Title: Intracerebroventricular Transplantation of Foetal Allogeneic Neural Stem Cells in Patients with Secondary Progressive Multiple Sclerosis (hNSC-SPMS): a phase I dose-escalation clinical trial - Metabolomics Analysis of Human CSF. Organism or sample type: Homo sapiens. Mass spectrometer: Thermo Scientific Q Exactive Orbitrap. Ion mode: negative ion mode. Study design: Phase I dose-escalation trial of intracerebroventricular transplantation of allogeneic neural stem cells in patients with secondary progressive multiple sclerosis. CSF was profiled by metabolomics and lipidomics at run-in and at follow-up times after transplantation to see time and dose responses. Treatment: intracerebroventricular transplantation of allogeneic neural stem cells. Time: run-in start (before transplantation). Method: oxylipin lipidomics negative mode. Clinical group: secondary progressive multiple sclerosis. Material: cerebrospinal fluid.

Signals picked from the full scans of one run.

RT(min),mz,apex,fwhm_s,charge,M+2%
2.65,385.962,5.5e4,2,-,-
2.65,271.156,5.4e4,8,-,-
2.65,151.988,4.4e4,2,-,-
2.65,375.933,4.2e4,3,-,-
2.65,277.016,3.9e4,3,-,-
2.65,288.044,3.5e4,2,-,-
2.65,289.042,2.9e4,2,-,-
2.65,127.039,2.8e4,3,-,-
2.65,152.985,2.5e4,2,-,-
2.65,152.967,2.3e4,2,-,-
2.65,224.032,2.2e4,7,-,-
2.66,330.935,3.2e4,2,-,-
2.66,206.972,4.6e4,71,-,-
2.66,314.034,2.9e4,2,-,-
2.68,387.149,1.4e5,2,1,28
2.68,215.129,1.2e5,10,1,-
2.68,253.955,9.7e4,64,-,-
2.68,127.039,2.8e4,6,-,-
2.68,291.884,2.0e4,69,-,-
2.69,197.118,2.4e4,90,-,-
2.69,273.171,5.6e4,13,-,-
2.70,215.868,2.4e4,50,-,-
2.70,227.905,2.2e4,48,-,-
2.70,355.177,2.0e4,2,-,-
2.71,146.922,5.7e4,2,-,-
2.72,236.912,2.9e4,73,-,-
2.72,257.819,2.8e4,49,-,-
2.72,339.182,2.4e4,2,-,-
2.73,219.845,3.8e4,49,-,-
2.75,303.182,2.8e4,2,-,-
2.75,170.833,9.2e4,81,-,-
2.75,164.930,4.2e4,63,-,-
2.75,163.846,2.3e4,49,-,-
2.76,431.229,1.0e5,6,1,-
2.76,245.083,3.2e4,2,-,-
2.76,255.822,2.7e4,49,-,-
2.76,299.979,2.0e4,35,-,-
2.77,353.118,3.8e4,4,-,-
2.77,281.950,3.7e4,66,-,-
2.77,209.833,2.4e4,50,-,-
2.77,233.913,2.1e4,62,-,-
2.79,224.032,2.2e4,21,-,-
2.79,168.835,6.3e4,80,-,-
2.81,310.164,5.6e4,4,-,-
2.81,237.044,2.9e4,4,-,-
2.81,127.039,2.9e4,32,-,-
2.81,166.050,2.5e4,18,-,-
2.81,234.911,2.3e4,71,-,-
2.82,226.987,6.3e4,5,-,-
2.84,212.916,3.4e4,130,-,-
2.84,300.026,1.1e5,3,-,-
2.84,301.024,9.8e4,3,-,-
2.84,225.007,8.3e4,3,-,-
2.84,172.829,5.2e4,51,-,-
2.84,345.032,3.8e4,3,-,-
2.84,367.014,3.1e4,2,-,-
2.84,443.172,2.2e4,5,-,-
2.85,353.014,3.9e4,3,-,-
2.85,355.011,2.1e4,2,-,-
2.87,251.096,2.8e4,7,-,-
2.87,369.174,3.0e4,3,-,-
2.94,289.070,3.1e4,4,-,-
2.95,150.915,3.2e4,128,-,-
2.95,209.082,2.0e4,2,-,-
2.97,304.040,3.2e4,4,-,-
2.99,257.914,3.4e4,69,-,-
3.00,281.137,3.0e4,8,-,-
3.01,183.912,3.5e4,69,-,-
3.01,116.920,3.1e4,74,-,-
3.02,221.082,2.0e5,5,1,-
3.03,301.006,3.5e5,3,-,-
3.03,303.003,5.5e4,3,-,-
3.03,347.012,4.6e4,2,-,-
3.03,302.005,7.0e4,3,-,-
3.03,282.995,4.0e4,3,-,-
3.05,255.160,2.1e4,61,-,-
3.06,373.045,6.5e4,3,-,-
3.06,299.187,2.9e4,8,-,-
3.06,211.134,2.6e4,19,-,-
3.06,317.197,4.2e4,3,-,-
3.07,624.340,2.7e4,5,-,-
3.08,146.922,6.7e4,33,-,-
3.09,375.025,1.9e5,3,1,16
3.09,357.014,7.9e4,4,1,-
3.09,239.949,4.8e4,69,-,-
3.09,130.983,4.1e4,144,-,-
3.09,287.045,2.1e4,3,-,-
3.10,299.044,3.4e5,3,-,-
3.10,229.144,1.3e5,7,1,-
3.10,351.035,1.1e5,3,1,53
3.10,385.022,6.0e4,2,-,-
3.10,316.057,4.5e4,3,-,-
3.10,368.977,4.3e4,2,-,-
3.10,295.155,4.1e4,3,-,-
3.10,439.153,4.0e4,7,-,-
3.10,441.920,3.0e4,2,-,-
3.10,317.055,2.8e4,3,-,-
3.10,401.951,2.6e4,2,-,-
3.11,315.058,2.1e5,3,-,-
3.11,413.975,1.6e5,3,1,-
